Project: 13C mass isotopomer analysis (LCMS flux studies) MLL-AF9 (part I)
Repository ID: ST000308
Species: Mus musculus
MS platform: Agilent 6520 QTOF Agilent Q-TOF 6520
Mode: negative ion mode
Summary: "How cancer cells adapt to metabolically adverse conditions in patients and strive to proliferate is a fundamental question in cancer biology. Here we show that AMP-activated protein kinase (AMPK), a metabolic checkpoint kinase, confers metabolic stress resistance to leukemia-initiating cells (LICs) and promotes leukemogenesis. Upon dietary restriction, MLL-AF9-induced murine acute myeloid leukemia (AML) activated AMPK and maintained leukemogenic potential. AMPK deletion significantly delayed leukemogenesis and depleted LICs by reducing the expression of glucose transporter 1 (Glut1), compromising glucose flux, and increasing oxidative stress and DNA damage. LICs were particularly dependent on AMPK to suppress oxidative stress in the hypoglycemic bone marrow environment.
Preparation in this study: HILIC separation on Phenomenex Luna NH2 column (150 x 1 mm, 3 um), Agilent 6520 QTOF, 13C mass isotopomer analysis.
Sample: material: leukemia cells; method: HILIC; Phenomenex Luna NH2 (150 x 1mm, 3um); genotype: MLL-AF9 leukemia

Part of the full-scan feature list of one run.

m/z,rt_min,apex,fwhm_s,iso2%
192.958,19.25,1.6e3,8,-
379.909,19.30,1.6e3,34,-
234.925,19.30,1.4e3,14,-
423.095,19.34,1.2e3,97,-
389.117,19.35,1.4e3,7,-
210.931,19.39,2.0e3,97,-
207.068,19.40,1.7e3,154,-
307.079,19.42,1.8e3,54,-
270.938,19.42,1.2e3,10,-
325.028,19.44,2.3e3,6,-
327.034,19.44,1.3e3,17,-
389.122,19.52,1.5e3,29,-
382.548,19.52,1.3e3,17,-
249.037,19.59,3.2e3,6,-
636.245,19.59,2.0e3,62,-
330.084,19.59,1.4e3,10,-
521.981,19.62,5.0e3,13,17
192.957,19.62,2.0e3,212,-
207.066,19.62,1.5e3,9,-
559.937,19.65,1.5e3,14,-
174.988,19.67,1.4e3,16,-
488.276,19.72,1.4e3,15,-
664.321,19.72,1.3e3,90,-
670.222,19.74,2.3e3,379,-
313.904,19.74,1.9e3,11,-
389.118,19.74,1.8e3,33,-
672.222,19.77,1.5e3,191,-
261.056,19.79,1.6e3,131,-
316.064,19.79,1.3e3,33,-
503.273,19.82,2.6e3,163,-
331.102,19.85,2.6e3,100,-
617.243,19.87,1.3e3,16,-
234.921,19.87,1.3e3,7,-
333.914,19.87,1.2e3,38,-
330.083,19.89,1.3e3,16,-
327.032,19.90,1.3e3,22,-
313.907,19.94,2.5e3,91,-
283.263,19.94,2.0e3,49,-
499.277,19.94,1.3e3,80,-
283.261,19.99,1.5e3,17,-
358.156,20.00,1.4e3,14,-
276.046,20.07,1.2e3,32,-
335.900,20.10,1.3e3,46,-
307.078,20.12,1.8e3,33,-
347.088,20.14,1.6e3,18,-
488.270,20.14,1.5e3,70,-
672.217,20.14,1.5e3,11,-
422.105,20.14,1.2e3,17,-
1012.276,20.14,1.2e3,16,-
173.957,20.15,1.9e3,35,-
174.986,20.15,1.4e3,28,-
488.266,20.15,1.3e3,8,-
390.128,20.17,1.2e3,54,-
1006.114,20.19,1.6e3,25,-
1005.959,20.24,1.2e3,24,-
358.154,20.25,1.4e3,96,-
389.121,20.37,1.4e3,25,-
317.095,20.37,1.3e3,40,-
260.921,20.42,5.7e3,8,-
531.283,20.44,1.2e3,72,-
195.032,20.50,1.5e3,44,-
330.081,20.52,1.4e3,37,-
423.092,20.54,1.3e3,20,-
325.030,20.57,1.7e3,90,-
636.244,20.59,2.0e3,205,-
335.900,20.59,1.2e3,14,-
174.953,20.69,2.3e3,46,-
283.263,20.72,2.0e3,47,-
289.098,20.72,1.2e3,5,-
214.913,20.74,2.3e3,99,-
347.089,20.74,1.5e3,28,-
388.130,20.77,1.9e3,119,-
389.118,20.77,1.2e3,13,-
329.092,20.79,1.6e3,94,-
617.238,20.84,1.5e3,103,-
422.107,20.84,1.5e3,48,-
330.080,20.87,1.3e3,73,-
635.248,20.92,1.7e3,124,-
333.913,20.92,1.3e3,61,-
434.895,21.00,1.5e3,9,-
307.078,21.02,1.8e3,57,-
635.252,21.05,1.3e3,8,-
141.015,21.07,1.2e3,21,-
389.121,21.10,1.3e3,23,-
277.930,21.14,1.6e3,82,-
195.032,21.17,1.2e3,37,-
283.263,21.24,1.4e3,38,-
317.095,21.24,1.2e3,23,-
529.290,21.27,1.4e3,20,-
261.053,21.27,1.2e3,13,-
672.224,21.32,1.3e3,17,-
529.283,21.34,1.4e3,25,-
196.902,21.39,1.8e3,115,-
155.945,21.39,1.2e3,40,-
347.089,21.40,1.3e3,56,-
672.217,21.44,1.4e3,20,-
207.068,21.45,1.6e3,44,-
423.091,21.47,1.3e3,15,-
470.251,21.49,2.0e3,7,-
472.245,21.49,1.3e3,32,-
